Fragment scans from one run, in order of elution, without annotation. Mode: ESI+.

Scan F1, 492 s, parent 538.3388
m/z | RelativeIntensity %
200.9506 | 1
309.2776 | 3
310.2819 | 1
538.3386 | 100

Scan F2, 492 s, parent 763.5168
m/z | RelativeIntensity %
763.5165 | 100

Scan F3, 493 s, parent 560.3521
m/z | RelativeIntensity %
128.9555 | 1
148.9330 | 1
158.9651 | 1
309.2767 | 3
310.2776 | 1
311.2961 | 1
494.3112 | 1
558.8404 | 1
560.3524 | 100

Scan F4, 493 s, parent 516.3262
m/z | RelativeIntensity %
309.2775 | 3
310.2824 | 1
516.3250 | 100

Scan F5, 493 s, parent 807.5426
m/z | RelativeIntensity %
158.9666 | 1
200.9514 | 1
216.9242 | 1
226.9513 | 3
307.2593 | 1
310.9268 | 1
311.3001 | 1
336.9270 | 1
378.9144 | 1
494.3079 | 2
764.8117 | 1
774.9816 | 1
775.4921 | 1
804.4789 | 1
804.5320 | 1
805.0174 | 2
805.5135 | 2
807.5422 | 100

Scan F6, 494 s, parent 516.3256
m/z | RelativeIntensity %
309.2773 | 3
310.2799 | 1
516.3252 | 100

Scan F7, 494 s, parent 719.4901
m/z | RelativeIntensity %
719.4899 | 100

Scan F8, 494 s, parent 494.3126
m/z | RelativeIntensity %
309.2785 | 3
310.2812 | 1
494.3120 | 100

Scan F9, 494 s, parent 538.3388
m/z | RelativeIntensity %
200.9507 | 39
216.9184 | 6
312.2910 | 4
472.2963 | 8
472.7990 | 4
538.3380 | 100

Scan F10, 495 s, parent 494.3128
m/z | RelativeIntensity %
309.2777 | 2
310.2772 | 1
494.3118 | 100

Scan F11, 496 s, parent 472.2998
m/z | RelativeIntensity %
200.9499 | 5
309.2793 | 6
472.2988 | 100

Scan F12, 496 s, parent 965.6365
m/z | RelativeIntensity %
158.9639 | 1
200.9502 | 2
216.9226 | 1
218.9166 | 1
226.9491 | 4
420.8894 | 1
556.8664 | 1
833.5541 | 2
877.5908 | 2
878.5790 | 1
963.6169 | 3
965.6362 | 100

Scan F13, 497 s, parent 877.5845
m/z | RelativeIntensity %
877.5847 | 100

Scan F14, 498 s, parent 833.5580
m/z | RelativeIntensity %
833.5586 | 100

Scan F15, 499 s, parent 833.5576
m/z | RelativeIntensity %
833.5579 | 100

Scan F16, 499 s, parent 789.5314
m/z | RelativeIntensity %
789.5316 | 100

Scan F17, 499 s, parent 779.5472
m/z | RelativeIntensity %
133.0864 | 1
309.2784 | 9
310.2816 | 1
775.5149 | 1
776.5202 | 2
777.5198 | 1
779.5473 | 100

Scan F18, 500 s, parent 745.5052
m/z | RelativeIntensity %
745.5051 | 100

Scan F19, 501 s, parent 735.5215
m/z | RelativeIntensity %
309.2761 | 3
732.4913 | 1
735.5203 | 100

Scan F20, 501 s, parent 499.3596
m/z | RelativeIntensity %
90.9756 | 8
158.9624 | 10
226.9494 | 10
497.3127 | 3
499.3600 | 100

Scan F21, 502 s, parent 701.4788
m/z | RelativeIntensity %
701.4788 | 100

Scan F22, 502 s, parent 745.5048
m/z | RelativeIntensity %
200.9515 | 1
226.9499 | 1
743.4607 | 2
743.9600 | 1
745.5052 | 100

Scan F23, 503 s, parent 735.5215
m/z | RelativeIntensity %
133.0842 | 3
200.9517 | 6
206.8956 | 2
216.9177 | 2
218.9206 | 2
226.9483 | 4
264.9268 | 2
307.2613 | 5
308.2656 | 2
309.2766 | 2
336.9231 | 2
401.2974 | 2
699.4374 | 3
711.4272 | 2
732.4821 | 5
732.9462 | 4
733.4842 | 7
733.9648 | 4
735.5179 | 100

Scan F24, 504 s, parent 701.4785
m/z | RelativeIntensity %
89.0590 | 2
158.9620 | 4
200.9526 | 2
226.9492 | 7
307.2630 | 5
308.2671 | 2
362.9210 | 2
643.9968 | 1
670.4114 | 1
699.4389 | 14
699.9392 | 8
701.4789 | 100

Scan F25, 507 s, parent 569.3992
m/z | RelativeIntensity %
90.9750 | 2
158.9651 | 4
226.9508 | 7
567.3657 | 9
567.8585 | 3
569.3999 | 100

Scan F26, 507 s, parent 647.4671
m/z | RelativeIntensity %
90.9733 | 5
200.9501 | 7
226.9477 | 10
264.9236 | 5
644.3882 | 6
644.8948 | 7
645.4475 | 11
645.9116 | 4
647.4650 | 100

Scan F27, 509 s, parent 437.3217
m/z | RelativeIntensity %
435.3059 | 22
437.3206 | 100

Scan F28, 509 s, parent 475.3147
m/z | RelativeIntensity %
120.9657 | 12
128.9512 | 3
153.0863 | 6
171.0971 | 27
200.9500 | 8
233.0530 | 3
251.0634 | 100
252.0659 | 8
363.1898 | 30
364.1900 | 5
473.3459 | 4
475.3127 | 24

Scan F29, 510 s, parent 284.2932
m/z | RelativeIntensity %
80.9488 | 9
88.0753 | 9
116.1049 | 8
130.1194 | 7
200.1940 | 5
284.2931 | 100

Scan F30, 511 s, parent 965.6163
m/z | RelativeIntensity %
140.0672 | 2
200.9486 | 5
216.9211 | 3
226.9488 | 7
263.2352 | 2
294.9385 | 2
307.2638 | 6
352.9164 | 2
362.9262 | 2
381.2994 | 2
420.8871 | 3
556.8683 | 2
899.5687 | 3
929.5828 | 2
963.6097 | 6
963.6757 | 2
965.6157 | 100

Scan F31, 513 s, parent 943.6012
m/z | RelativeIntensity %
133.0827 | 3
200.9495 | 3
226.9490 | 8
307.2634 | 16
308.2691 | 3
309.2703 | 3
336.9223 | 5
472.8985 | 2
630.8386 | 2
877.5527 | 7
878.0583 | 6
878.5660 | 2
907.5618 | 3
939.5701 | 2
941.2408 | 2
941.5886 | 2
943.5997 | 100

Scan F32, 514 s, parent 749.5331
m/z | RelativeIntensity %
158.9621 | 1
200.9503 | 1
216.9204 | 1
218.9142 | 1
226.9519 | 1
680.7540 | 1
717.6302 | 1
724.7877 | 1
746.4598 | 1
747.4978 | 1
749.5342 | 100

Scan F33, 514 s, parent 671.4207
m/z | RelativeIntensity %
128.9513 | 5
158.9631 | 4
200.9501 | 13
216.9257 | 3
226.9487 | 4
283.2602 | 3
336.9220 | 3
651.7344 | 4
652.0736 | 4
667.9075 | 6
668.4130 | 6
668.9283 | 4
669.0757 | 3
671.4236 | 100

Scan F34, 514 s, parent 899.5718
m/z | RelativeIntensity %
140.0674 | 2
158.9617 | 4
178.1142 | 2
200.9519 | 6
216.9275 | 2
226.9482 | 12
227.1999 | 2
307.2603 | 12
308.2597 | 2
352.9081 | 4
420.8818 | 2
488.8755 | 2
556.8593 | 3
866.0671 | 2
895.5517 | 2
896.5498 | 2
897.5344 | 6
897.5914 | 3
899.5750 | 100

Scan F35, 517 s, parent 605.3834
m/z | RelativeIntensity %
64.9779 | 1
200.9504 | 5
216.9230 | 1
226.9514 | 1
311.2933 | 3
601.8754 | 1
602.3703 | 1
602.4181 | 1
603.3733 | 1
603.4318 | 1
605.3829 | 100

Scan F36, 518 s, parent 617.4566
m/z | RelativeIntensity %
216.9174 | 1
287.9452 | 1
289.9395 | 1
329.9526 | 1
331.9518 | 1
333.9464 | 1
351.9547 | 1
352.9398 | 1
393.9655 | 1
395.9536 | 1
413.9785 | 1
415.9670 | 1
455.9887 | 1
457.9774 | 1
475.9904 | 2
477.9840 | 4
540.0037 | 7
558.0129 | 3
583.3682 | 11
583.8708 | 7
584.3750 | 2
584.8745 | 1
614.3698 | 1
614.8846 | 1
617.4556 | 100

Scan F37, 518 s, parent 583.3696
m/z | RelativeIntensity %
184.8842 | 1
200.9471 | 1
311.2918 | 4
312.2976 | 1
583.3698 | 100

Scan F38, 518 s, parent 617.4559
m/z | RelativeIntensity %
216.9207 | 2
226.9483 | 2
287.9479 | 1
289.9406 | 2
290.9221 | 1
291.9283 | 1
311.9466 | 2
331.9511 | 3
351.9590 | 2
353.9519 | 2
373.9594 | 1
393.9684 | 4
413.9728 | 2
415.9716 | 2
455.9856 | 5
475.9929 | 4
477.9853 | 9
540.0024 | 25
541.0009 | 2
558.0117 | 7
583.3712 | 17
583.8716 | 11
584.3724 | 2
584.8685 | 1
614.3768 | 3
614.8765 | 3
615.3779 | 2
617.4553 | 100

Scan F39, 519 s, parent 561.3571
m/z | RelativeIntensity %
311.2946 | 3
312.2957 | 1
559.5157 | 1
561.3561 | 100

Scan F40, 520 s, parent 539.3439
m/z | RelativeIntensity %
200.9495 | 3
311.2916 | 2
312.2978 | 1
539.3439 | 100

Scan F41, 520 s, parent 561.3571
m/z | RelativeIntensity %
128.9501 | 2
158.9620 | 4
218.9168 | 2
226.9484 | 3
311.2917 | 2
559.1306 | 2
559.4048 | 3
559.5148 | 6
561.3555 | 100

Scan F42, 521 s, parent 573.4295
m/z | RelativeIntensity %
337.3064 | 5
437.1805 | 7
539.3433 | 100
539.8451 | 57
540.3477 | 21
570.3328 | 5
570.3654 | 8
570.8596 | 5
571.3588 | 5
573.4304 | 63

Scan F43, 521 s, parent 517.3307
m/z | RelativeIntensity %
311.2909 | 2
312.2911 | 1
517.3301 | 100

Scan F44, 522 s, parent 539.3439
m/z | RelativeIntensity %
64.9761 | 7
158.9599 | 12
200.9500 | 50
206.8923 | 5
256.2613 | 10
311.2862 | 6
537.3330 | 6
539.3425 | 100

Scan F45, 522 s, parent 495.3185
m/z | RelativeIntensity %
158.9640 | 1
184.8862 | 2
226.9512 | 1
311.2946 | 2
312.2963 | 1
495.3170 | 100

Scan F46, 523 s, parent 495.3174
m/z | RelativeIntensity %
90.9769 | 4
158.9617 | 6
184.8855 | 3
226.9500 | 3
242.8472 | 1
311.2847 | 1
495.3164 | 100

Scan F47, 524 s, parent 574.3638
m/z | RelativeIntensity %
174.9509 | 1
337.3053 | 1
473.2985 | 1
571.3476 | 1
574.3629 | 100

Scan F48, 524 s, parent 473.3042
m/z | RelativeIntensity %
64.9772 | 9
140.0666 | 6
182.8896 | 5
184.8868 | 7
200.9515 | 18
473.3032 | 100

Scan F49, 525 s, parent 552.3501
m/z | RelativeIntensity %
90.9744 | 1
128.9534 | 1
144.0760 | 1
226.9474 | 1
337.3087 | 1
550.6217 | 3
552.3499 | 100

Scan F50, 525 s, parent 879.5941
m/z | RelativeIntensity %
226.9496 | 1
877.5798 | 1
879.5935 | 100

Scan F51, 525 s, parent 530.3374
m/z | RelativeIntensity %
190.9222 | 1
200.9493 | 2
337.3070 | 1
530.3370 | 100

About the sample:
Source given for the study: Marine Sediment
MS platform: impact
Run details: material: marine reef sediment; method: C18 RP-UHPLC, positive mode, Bruker maXis Impact; extract: 50% methanol
Project: SEED Sediment Samples Dec 2018
